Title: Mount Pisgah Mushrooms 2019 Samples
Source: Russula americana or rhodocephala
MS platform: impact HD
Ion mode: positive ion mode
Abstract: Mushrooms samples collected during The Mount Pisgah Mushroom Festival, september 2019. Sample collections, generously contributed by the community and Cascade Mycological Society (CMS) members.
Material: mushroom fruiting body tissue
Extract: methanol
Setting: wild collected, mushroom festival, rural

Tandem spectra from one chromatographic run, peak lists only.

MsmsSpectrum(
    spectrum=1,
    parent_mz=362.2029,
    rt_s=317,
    mass_to_charge=[103.0262,131.0246,173.1116,182.0870,185.1007,197.1141,198.1117,199.1201,212.1253,213.1332,214.1416,215.1292,226.1431,227.1493,228.0847,256.1199,271.1425,292.1187,306.1385,316.1925,360.1845,362.2025],
    y=[5,4,4,7,3,53,15,4,5,11,14,4,17,5,4,4,5,8,6,4,3,100]
)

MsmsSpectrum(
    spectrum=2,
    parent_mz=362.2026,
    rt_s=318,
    mass_to_charge=[109.0720,119.0608,147.0931,169.0813,173.1120,182.0902,197.1136,198.1123,199.1239,213.1311,214.1419,226.1433,229.1079,282.2076,286.1699,300.1830,316.2171,342.2336,343.2358,344.2438,360.1834,362.2030],
    y=[6,6,9,5,6,9,60,9,5,7,12,13,6,9,7,8,9,100,16,6,8,18]
)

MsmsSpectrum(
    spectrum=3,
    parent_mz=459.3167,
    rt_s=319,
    mass_to_charge=[147.0936,197.1136,198.1139,212.1259,213.1336,214.1414,215.1448,226.1428,268.1921,269.1962,282.2083,381.2828,427.2895,428.2928,429.2961],
    y=[3,27,7,3,5,14,3,4,22,5,5,5,100,30,5]
)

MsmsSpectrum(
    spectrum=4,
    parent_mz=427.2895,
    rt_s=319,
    mass_to_charge=[132.0775,147.0935,173.0753,191.0867,197.1136,198.1135,199.0943,212.1257,213.1324,214.1415,215.1424,217.1034,226.1436,267.1579,268.1918,269.1959,282.2086,381.2809,407.2838,409.3007,425.2941,427.2896],
    y=[3,5,5,3,38,8,3,7,8,18,3,3,9,5,30,7,12,8,6,3,4,100]
)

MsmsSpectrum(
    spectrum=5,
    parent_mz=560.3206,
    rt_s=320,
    mass_to_charge=[123.0923,173.1127,185.1120,201.1088,203.1251,219.1208,228.1230,229.1063,231.1208,232.1233,242.1373,246.1303,249.1335,286.1675,288.1440,291.1834,300.1452,303.1578,343.1945,557.3428,558.2858,558.3455],
    y=[6,8,6,18,15,8,5,11,26,7,6,7,15,31,5,8,6,14,7,100,9,46]
)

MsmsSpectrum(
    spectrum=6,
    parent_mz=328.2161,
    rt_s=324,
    mass_to_charge=[147.0937,155.0630,157.0680,158.0732,169.0792,182.0889,185.0998,197.1134,198.1118,199.1248,202.0675,212.1256,213.1330,214.1410,215.1258,226.1423,240.1592,243.1101,258.1339,272.1504,282.2081,328.2161],
    y=[3,3,3,3,3,6,3,45,15,3,3,4,9,15,6,7,5,4,5,9,6,100]
)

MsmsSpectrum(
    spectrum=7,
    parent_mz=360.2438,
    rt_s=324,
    mass_to_charge=[147.0933,182.0888,197.1135,198.1129,199.1257,213.1336,214.1415,215.1257,226.1427,240.1592,243.1093,258.1347,272.1506,282.2079,328.2162,329.2195,330.2238],
    y=[2,2,30,7,2,5,8,3,3,2,2,4,5,5,100,18,3]
)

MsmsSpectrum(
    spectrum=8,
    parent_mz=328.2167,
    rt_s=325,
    mass_to_charge=[119.0613,144.0601,147.0930,155.0616,157.0668,158.0750,170.0753,182.0885,197.1133,198.1113,199.1194,212.1261,213.1327,214.1419,215.1269,226.1429,243.1097,258.1324,272.1486,282.2088,326.2012,328.2158],
    y=[5,4,5,4,4,4,4,6,54,18,6,9,7,28,8,10,5,7,9,8,7,100]
)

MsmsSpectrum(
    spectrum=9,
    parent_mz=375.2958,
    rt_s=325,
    mass_to_charge=[157.0784,182.0870,183.0963,195.0981,197.1145,207.0978,208.1072,209.1143,210.1189,211.1290,221.1164,222.1230,223.1308,234.1245,235.1314,236.1373,249.1479,250.1555,251.1625,252.1665,332.1914,375.2961],
    y=[32,7,8,24,10,9,13,36,9,18,10,11,25,14,43,16,68,74,45,8,7,100]
)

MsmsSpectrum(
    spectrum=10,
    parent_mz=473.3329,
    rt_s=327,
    mass_to_charge=[147.0937,197.1135,198.1133,212.1253,213.1340,214.1416,226.1432,282.2090,283.2128,395.2983,441.3060,442.3094,443.3115],
    y=[2,21,5,3,5,15,4,26,6,3,100,31,5]
)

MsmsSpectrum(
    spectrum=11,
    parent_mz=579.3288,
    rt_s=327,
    mass_to_charge=[185.1145,203.1241,215.1261,231.1217,233.1368,249.1342,271.1161,272.1193,287.1117,291.1803,313.1671,314.1695,330.1965,331.1776,332.1820,333.1935,335.2094,341.1627,342.1654,576.3371,577.3178,579.3280],
    y=[3,6,6,12,3,4,53,9,3,3,10,3,6,13,3,11,9,45,6,3,3,100]
)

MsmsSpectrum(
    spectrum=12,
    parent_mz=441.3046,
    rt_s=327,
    mass_to_charge=[81.0390,105.0430,147.0938,159.0929,197.1139,198.1124,199.1172,200.1249,212.1261,213.1322,214.1416,215.1447,226.1409,254.1755,282.2091,283.2131,284.2253,328.2177,395.2980,396.2995,439.2817,441.3058],
    y=[2,2,4,2,31,10,2,2,7,8,22,5,7,3,37,10,2,3,7,2,2,100]
)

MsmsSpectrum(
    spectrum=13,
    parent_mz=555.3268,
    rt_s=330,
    mass_to_charge=[109.0376,145.0788,175.1266,185.1115,187.1286,201.1088,203.1242,217.1422,229.1072,231.1211,256.1548,271.1170,273.1320,286.1656,289.1281,291.1835,302.1626,303.1658,305.1598,309.1923,553.3109,555.3257],
    y=[15,13,12,26,12,14,45,15,15,55,46,13,51,16,12,64,100,30,20,29,41,60]
)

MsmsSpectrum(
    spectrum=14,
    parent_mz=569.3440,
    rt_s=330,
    mass_to_charge=[123.0913,187.1291,205.1413,215.1262,229.1084,233.1379,256.1550,271.1173,273.1329,274.1362,286.1670,287.1493,288.1512,302.1634,305.1608,306.1638,314.1624,316.1796,342.1620,537.3117,567.3347,569.3436],
    y=[1,1,1,2,1,1,3,1,17,3,2,9,2,2,10,3,1,1,1,1,1,100]
)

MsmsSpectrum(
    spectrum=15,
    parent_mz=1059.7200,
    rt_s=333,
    mass_to_charge=[233.1378,343.1928,525.3164,526.3199,527.3209,537.3153,539.2934,539.3351,540.3261,541.3480,542.3510,543.3540,555.3274,556.3219,557.3420,558.3458,560.2975,561.3035,562.3137,579.3313,581.3455,583.3554],
    y=[5,5,44,14,3,3,3,4,4,100,34,7,13,9,27,9,15,6,3,3,3,3]
)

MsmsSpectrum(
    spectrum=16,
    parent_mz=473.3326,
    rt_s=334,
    mass_to_charge=[147.0931,197.1141,198.1134,212.1262,213.1332,214.1416,226.1433,240.1586,282.2088,283.2119,395.2989,441.3058,442.3090,443.3116],
    y=[3,26,7,2,5,10,4,2,22,5,5,100,32,4]
)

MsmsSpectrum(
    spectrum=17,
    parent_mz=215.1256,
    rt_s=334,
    mass_to_charge=[91.0262,115.0283,117.0436,119.0588,128.0370,129.0438,130.0509,131.0251,131.0605,141.0482,143.0622,144.0681,145.0424,145.0783,157.0786,159.0594,159.0956,169.0775,171.0952,182.0866,187.1288,215.1249],
    y=[23,17,23,22,25,32,14,25,100,21,33,18,77,39,35,32,17,15,17,15,27,44]
)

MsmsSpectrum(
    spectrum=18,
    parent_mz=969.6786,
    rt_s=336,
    mass_to_charge=[215.1242,271.1146,286.1652,343.1903,477.2570,480.3007,481.3065,493.2859,495.3131,501.2643,505.2851,506.2918,507.3090,508.3080,525.3144,526.3236,527.3293,574.3280,671.3955,673.4083,675.3873,969.6777],
    y=[1,2,1,3,1,1,1,2,1,1,1,1,3,1,3,1,1,1,2,1,1,100]
)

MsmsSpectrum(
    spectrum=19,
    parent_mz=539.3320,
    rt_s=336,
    mass_to_charge=[197.1127,201.1099,203.1233,215.1263,229.1063,231.1199,233.1366,247.1181,271.1169,273.1321,274.1676,286.1676,287.1710,288.1822,289.1275,293.2005,340.3134,509.3164,536.2703,536.3105,537.3145,539.3316],
    y=[6,10,8,7,8,8,5,8,12,6,6,24,8,7,7,6,13,11,6,5,15,100]
)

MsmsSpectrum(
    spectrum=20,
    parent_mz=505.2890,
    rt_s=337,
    mass_to_charge=[133.0766,173.1110,242.1388,247.1195,255.1198,271.1167,272.1245,273.1322,274.1355,460.2822,467.3056,475.2919,503.2749,505.2887],
    y=[1,1,1,1,1,1,2,33,5,2,1,1,2,100]
)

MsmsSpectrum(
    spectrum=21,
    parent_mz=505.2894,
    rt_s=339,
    mass_to_charge=[123.0905,145.0789,159.0954,161.1104,185.1147,197.1114,201.1098,229.1041,233.1360,234.1408,271.1133,273.1332,289.1275,372.3170,465.2905,467.3087,468.3156,475.2799,502.2913,503.2707,503.3485,505.2887],
    y=[11,8,11,8,7,9,11,12,9,9,11,20,7,7,16,27,10,7,11,28,13,100]
)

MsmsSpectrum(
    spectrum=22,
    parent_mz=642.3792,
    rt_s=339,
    mass_to_charge=[153.1041,155.1225,231.1219,286.1666,298.1671,314.2012,328.2169,333.2277,342.1952,343.1901,344.1969,349.1599,350.1649,366.1964,378.1988,379.2068,392.1823,575.3181,592.3418,639.3794,640.3644,642.3810],
    y=[51,43,54,42,53,74,44,47,32,100,40,32,75,29,97,30,47,40,30,58,40,39]
)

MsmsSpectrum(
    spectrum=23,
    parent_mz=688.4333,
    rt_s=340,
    mass_to_charge=[188.0515,197.1132,214.1423,256.1517,303.1584,326.1669,326.2016,328.2155,329.2195,343.1917,344.1942,345.1980,423.2203,670.4233,671.4260,672.4329,688.4349],
    y=[2,5,3,3,12,4,2,13,3,100,21,3,3,18,6,2,4]
)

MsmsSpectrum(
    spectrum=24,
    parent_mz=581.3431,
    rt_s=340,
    mass_to_charge=[201.1090,231.1221,271.1172,272.1201,284.1505,286.1699,287.1151,289.1282,300.1824,305.1230,314.2028,317.1962,328.2146,331.1760,332.1801,333.1938,335.2101,383.2108,465.2571,578.3353,579.3284,581.3422],
    y=[6,6,48,7,6,4,6,12,7,15,6,5,6,33,6,16,4,5,6,8,100,38]
)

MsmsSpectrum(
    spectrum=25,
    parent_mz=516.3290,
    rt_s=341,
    mass_to_charge=[119.0608,123.0927,175.1280,184.0539,185.1133,187.1264,201.1082,203.1242,215.1228,219.1226,229.1033,231.1220,233.1370,271.1167,272.1194,466.2859,482.3217,488.3105,513.3163,514.3177,514.3608,516.3270],
    y=[10,9,8,15,11,12,14,21,10,9,12,17,17,100,8,8,19,12,16,15,17,16]
)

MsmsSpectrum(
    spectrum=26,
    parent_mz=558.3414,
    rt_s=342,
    mass_to_charge=[201.1093,214.1422,219.1206,229.1058,230.1375,231.1374,242.1385,262.1663,270.1357,274.1673,414.2731,415.2761,430.2681,432.2838,448.2794,458.2644,476.2759,477.2784,494.2869,508.3022,509.3073,526.3140],
    y=[22,16,20,32,100,20,67,22,13,33,35,15,26,41,17,30,64,19,20,36,14,23]
)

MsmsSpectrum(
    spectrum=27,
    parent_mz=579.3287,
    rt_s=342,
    mass_to_charge=[231.1213,271.1185,284.1497,287.1127,298.2039,305.1263,331.1782,344.2096,483.3644,486.2936,504.3068,505.3076,518.3224,519.3212,530.2858,531.2888,548.2973,549.2996,558.3563,559.3538,562.3181,579.3278],
    y=[13,29,68,20,16,14,29,9,12,17,59,13,33,11,100,29,75,25,14,9,12,69]
)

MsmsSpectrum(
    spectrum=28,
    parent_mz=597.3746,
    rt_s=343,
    mass_to_charge=[155.1195,187.1279,197.1152,231.1201,262.1314,271.1168,272.1207,286.1670,298.2042,299.2054,304.2135,328.2168,332.2105,344.2117,347.2070,349.2248,350.2221,351.2096,532.3024,564.3302,595.3614,597.3727],
    y=[11,10,11,16,11,100,19,11,41,12,11,11,17,33,24,47,53,9,12,9,35,64]
)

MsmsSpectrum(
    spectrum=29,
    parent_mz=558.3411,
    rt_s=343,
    mass_to_charge=[185.1130,201.1093,203.1247,219.1201,229.1057,230.1373,231.1219,242.1383,262.1641,271.1172,273.1323,274.1659,291.1450,414.2738,430.2689,432.2846,458.2661,476.2749,477.2791,508.3014,526.3154,555.3268],
    y=[19,28,19,18,31,100,23,72,21,19,19,36,24,42,24,23,32,55,17,33,18,21]
)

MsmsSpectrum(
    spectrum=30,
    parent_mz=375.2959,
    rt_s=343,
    mass_to_charge=[69.0373,157.0791,182.0875,183.0950,193.0817,195.0980,197.1120,207.0974,208.1057,209.1143,210.1199,211.1283,221.1141,222.1254,223.1295,234.1230,235.1322,236.1365,249.1497,250.1557,251.1649,375.2953],
    y=[9,35,9,7,7,20,10,10,13,24,9,19,14,14,16,15,41,14,64,56,50,100]
)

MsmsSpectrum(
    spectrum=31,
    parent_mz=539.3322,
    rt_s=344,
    mass_to_charge=[214.1419,273.1306,275.1464,277.1639,286.1659,287.1506,305.1600,507.3102,508.3079,510.3193,537.3156,539.3322],
    y=[2,1,1,1,1,1,1,2,1,1,4,100]
)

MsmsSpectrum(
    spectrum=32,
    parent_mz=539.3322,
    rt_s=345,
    mass_to_charge=[214.1414,215.1445,229.1057,275.1478,277.1648,287.1483,478.2908,507.3072,508.3095,510.3188,537.3159,539.3319],
    y=[10,1,1,1,1,1,1,3,1,1,5,100]
)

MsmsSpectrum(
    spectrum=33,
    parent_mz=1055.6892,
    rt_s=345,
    mass_to_charge=[537.3165,538.3189,539.3323,540.3355,541.3428,542.3495],
    y=[7,2,100,31,11,2]
)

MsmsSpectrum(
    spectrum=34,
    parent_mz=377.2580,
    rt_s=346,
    mass_to_charge=[133.0746,135.0929,157.0808,187.1289,197.1044,201.1083,210.1327,230.1344,236.1405,242.1337,250.1576,251.1638,268.1505,316.2505,317.1654,318.1673,332.1870,335.1779,343.2124,375.2050,375.3000,377.2577],
    y=[7,5,13,6,6,7,6,8,7,7,9,6,6,7,23,9,12,21,7,6,7,100]
)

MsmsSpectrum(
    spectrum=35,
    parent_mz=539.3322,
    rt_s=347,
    mass_to_charge=[173.1116,201.1087,203.1239,214.1411,219.1202,229.1068,231.1222,233.1353,247.1165,261.1332,273.1323,275.1479,276.1525,287.1491,288.1523,289.1282,305.1640,460.2802,492.3078,510.3171,537.3156,539.3317],
    y=[2,5,2,21,3,4,2,2,3,1,2,14,3,5,2,2,2,4,5,2,15,100]
)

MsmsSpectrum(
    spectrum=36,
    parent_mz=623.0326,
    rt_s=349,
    mass_to_charge=[286.1668,289.9302,291.9290,331.9415,333.9391,373.9589,393.9619,413.9704,415.9655,455.9828,457.9756,475.9886,477.9842,540.0032,541.0057,558.0143,623.0327],
    y=[6,5,4,7,4,4,16,13,9,13,5,17,30,78,7,22,100]
)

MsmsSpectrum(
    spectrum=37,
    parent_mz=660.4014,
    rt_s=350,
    mass_to_charge=[197.1140,214.1406,286.1667,303.1584,304.1590,314.2000,326.1656,328.2173,343.1918,344.1954,345.1957,628.3741,629.3773,660.4043],
    y=[4,4,4,15,3,3,3,4,100,22,3,13,7,4]
)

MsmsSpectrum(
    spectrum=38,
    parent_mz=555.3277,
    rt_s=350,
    mass_to_charge=[147.0937,161.1134,185.1096,187.1285,197.1139,201.1086,203.1227,215.1260,229.1069,231.1208,233.1384,271.1151,273.1318,274.1344,286.1663,287.1479,302.2004,305.1604,306.1627,316.1865,553.3357,555.3255],
    y=[6,6,6,9,7,11,10,11,10,15,6,12,64,11,7,12,6,38,10,8,13,100]
)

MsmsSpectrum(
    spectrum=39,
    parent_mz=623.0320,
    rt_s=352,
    mass_to_charge=[231.1201,289.9323,290.9134,331.9428,343.1929,351.9520,393.9637,413.9690,415.9668,455.9831,457.9767,475.9884,477.9859,478.9851,540.0037,541.0051,558.0151,623.0317],
    y=[4,5,5,8,5,5,18,9,10,14,4,16,27,4,76,8,24,100]
)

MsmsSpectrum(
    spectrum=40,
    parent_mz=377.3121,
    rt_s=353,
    mass_to_charge=[69.0373,93.0399,107.0572,121.0756,135.0913,142.0535,149.1098,155.0624,157.0786,158.0825,159.0943,160.0977,171.0959,183.0966,185.1121,197.1143,211.1301,237.1486,251.1641,252.1708,253.1793,377.3116],
    y=[4,3,7,6,3,8,10,4,100,13,62,8,11,4,4,6,6,5,6,5,7,69]
)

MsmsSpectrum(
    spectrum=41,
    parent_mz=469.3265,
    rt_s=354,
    mass_to_charge=[95.0566,105.0417,107.0587,119.0587,145.0779,147.0950,157.0794,159.0941,161.0387,173.1113,175.0550,175.0926,175.1281,185.1129,187.1292,189.0727,203.1243,204.1274,221.1361,231.1213,232.1244,466.2945],
    y=[10,13,8,13,5,6,9,9,6,6,8,9,21,30,7,5,65,15,7,100,15,7]
)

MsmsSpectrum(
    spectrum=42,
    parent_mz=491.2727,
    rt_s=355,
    mass_to_charge=[243.1198,271.1164,272.1198,289.1283,491.2723],
    y=[10,100,17,2,16]
)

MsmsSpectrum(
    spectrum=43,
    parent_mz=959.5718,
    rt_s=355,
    mass_to_charge=[243.1199,271.1165,272.1202,481.2899,491.2730,492.2752,493.2799],
    y=[6,40,7,5,100,32,7]
)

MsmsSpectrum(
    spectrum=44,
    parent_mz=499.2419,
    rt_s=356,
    mass_to_charge=[145.0767,173.1093,187.1294,199.1283,201.1070,213.1102,214.1418,215.1250,229.1053,231.1215,232.1515,233.1372,246.1331,249.1289,271.1165,272.1177,315.2208,437.2542,465.2540,483.2700,497.2598,497.3257],
    y=[6,8,9,5,9,7,9,18,8,14,8,16,5,10,100,12,9,7,7,13,19,16]
)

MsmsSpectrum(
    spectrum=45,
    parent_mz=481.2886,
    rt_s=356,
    mass_to_charge=[214.1409,215.1252,233.1365,355.2154,356.2190,357.2219,373.2268,481.2884],
    y=[2,1,1,45,14,1,1,100]
)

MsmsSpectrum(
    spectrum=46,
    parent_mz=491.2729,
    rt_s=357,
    mass_to_charge=[119.0586,131.0619,161.1120,185.1139,187.1276,201.1079,203.1221,213.1083,215.1239,231.1210,243.1186,245.1337,271.1172,272.1176,321.1700,339.1828,447.2832,449.2993,450.2968,460.2702,489.2937,491.2716],
    y=[7,6,6,7,7,10,8,14,10,9,12,9,100,23,10,6,7,9,7,8,27,31]
)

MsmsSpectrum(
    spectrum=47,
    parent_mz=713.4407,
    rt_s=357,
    mass_to_charge=[256.1532,271.1158,272.1185,274.1667,314.1966,321.1833,322.1781,326.2016,328.2156,342.1620,343.1900,359.1908,362.2029,384.2019,385.2413,461.2795,465.2922,466.2959,686.4224,710.4138,711.4227,713.4419],
    y=[3,17,4,3,5,13,5,4,4,6,7,4,4,5,3,4,33,12,4,4,7,100]
)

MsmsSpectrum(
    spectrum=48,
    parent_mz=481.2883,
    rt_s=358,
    mass_to_charge=[123.0898,157.0771,163.0530,173.1123,185.1156,187.1278,203.1237,214.1422,215.1258,230.1402,231.1215,271.1215,355.2155,356.2174,357.2183,373.2266,479.2937,481.2882],
    y=[1,1,1,1,1,2,2,1,1,1,7,1,41,11,1,2,2,100]
)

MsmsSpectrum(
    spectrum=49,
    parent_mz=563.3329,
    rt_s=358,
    mass_to_charge=[203.1250,231.1216,271.1166,272.1204,287.1125,289.1278,315.1825,316.1837,317.1969,532.3004,561.3212,563.3324],
    y=[3,8,100,15,10,14,8,3,13,2,2,42]
)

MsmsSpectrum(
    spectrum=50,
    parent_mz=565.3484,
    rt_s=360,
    mass_to_charge=[271.1165,272.1198,287.1115,289.1272,315.1815,317.1977,318.1985,319.2121,532.3077,563.3320,565.3488],
    y=[100,16,10,15,8,15,2,4,3,28,38]
)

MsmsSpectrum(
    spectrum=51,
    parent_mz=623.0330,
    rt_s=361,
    mass_to_charge=[271.1171,272.1208,328.2169,331.9438,351.9507,372.1819,373.2258,393.9621,413.9711,415.9627,455.9826,457.9800,475.9887,477.9854,540.0035,541.0069,546.3320,558.0135,592.3003,620.3804,621.3744,623.0319],
    y=[34,5,8,9,4,7,12,16,10,10,15,5,17,25,82,9,5,24,8,9,8,100]
)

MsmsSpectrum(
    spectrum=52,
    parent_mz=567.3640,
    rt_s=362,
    mass_to_charge=[271.1170,272.1201,287.1119,288.1176,289.1282,290.1325,314.1985,317.1985,318.2000,319.2146,368.3442,564.3357,565.3482,567.3621],
    y=[100,19,18,3,47,7,2,16,3,3,3,6,74,20]
)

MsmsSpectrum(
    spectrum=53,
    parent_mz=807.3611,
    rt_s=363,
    mass_to_charge=[135.0176,136.0206,153.0302,184.0538,247.0790,248.0821,359.1377,360.1408,361.1450,379.2737,451.3126,471.1949,472.1977,473.2012,583.2505,584.2527,695.3057,696.3116,807.3605],
    y=[32,3,2,3,90,13,100,19,3,3,4,52,15,2,27,9,15,6,59]
)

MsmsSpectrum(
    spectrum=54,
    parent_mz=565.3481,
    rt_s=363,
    mass_to_charge=[123.0890,231.1223,271.1165,272.1203,273.1289,286.1681,287.1126,288.1170,289.1281,290.1333,314.2021,315.1827,317.1976,318.2025,319.2159,368.3447,467.3680,563.3325,565.3474],
    y=[2,2,100,18,2,3,15,3,46,6,3,6,14,4,2,2,2,26,51]
)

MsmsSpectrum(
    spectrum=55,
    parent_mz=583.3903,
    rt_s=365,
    mass_to_charge=[117.0658,215.1248,231.1223,271.1144,287.1142,302.1664,303.1111,305.1235,306.1290,328.2175,330.2347,335.1728,389.2457,497.2871,548.3298,549.3400,553.3167,555.3537,566.3242,580.3652,581.3381,583.3917],
    y=[3,4,4,5,5,4,3,27,3,5,5,7,3,3,3,3,3,3,3,5,9,100]
)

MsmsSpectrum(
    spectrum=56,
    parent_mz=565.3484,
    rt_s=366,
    mass_to_charge=[271.1166,272.1199,273.1255,287.1116,288.1150,289.1281,290.1299,314.1995,315.1809,317.1967,318.1996,530.3224,531.3281,534.3524,563.3333,565.3478],
    y=[100,19,2,17,3,36,4,3,2,15,3,4,3,2,5,76]
)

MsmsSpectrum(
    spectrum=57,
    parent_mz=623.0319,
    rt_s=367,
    mass_to_charge=[269.9254,271.1161,272.1193,289.9291,331.9412,351.9479,353.9483,373.2252,375.2420,393.9616,413.9673,415.9640,455.9824,457.9774,475.9880,477.9849,540.0035,541.0043,558.0130,623.0319],
    y=[4,26,6,4,12,6,4,6,10,17,10,12,17,5,16,32,87,8,28,100]
)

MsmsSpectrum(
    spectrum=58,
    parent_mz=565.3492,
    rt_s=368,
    mass_to_charge=[271.1168,272.1208,273.1225,287.1124,289.1279,305.1576,314.1993,317.1959,318.1995,534.3591,563.3359,563.3988,565.3481],
    y=[100,16,2,13,7,2,5,15,4,3,2,4,100]
)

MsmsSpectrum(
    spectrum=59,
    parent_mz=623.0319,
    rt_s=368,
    mass_to_charge=[271.1161,272.1198,289.9321,291.9276,308.1480,331.9431,351.9490,353.9466,373.2266,375.2408,376.2472,393.9633,413.9700,415.9636,455.9813,457.9759,475.9902,477.9849,540.0053,541.0068,558.0138,623.0315],
    y=[76,12,4,4,5,9,4,4,10,25,6,18,10,9,14,6,16,26,76,7,25,100]
)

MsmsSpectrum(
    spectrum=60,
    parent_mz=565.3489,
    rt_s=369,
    mass_to_charge=[271.1171,272.1203,287.1136,289.1296,317.1979,318.2002,330.1923,465.2556,563.4027,565.3481],
    y=[100,20,5,8,19,5,2,3,3,79]
)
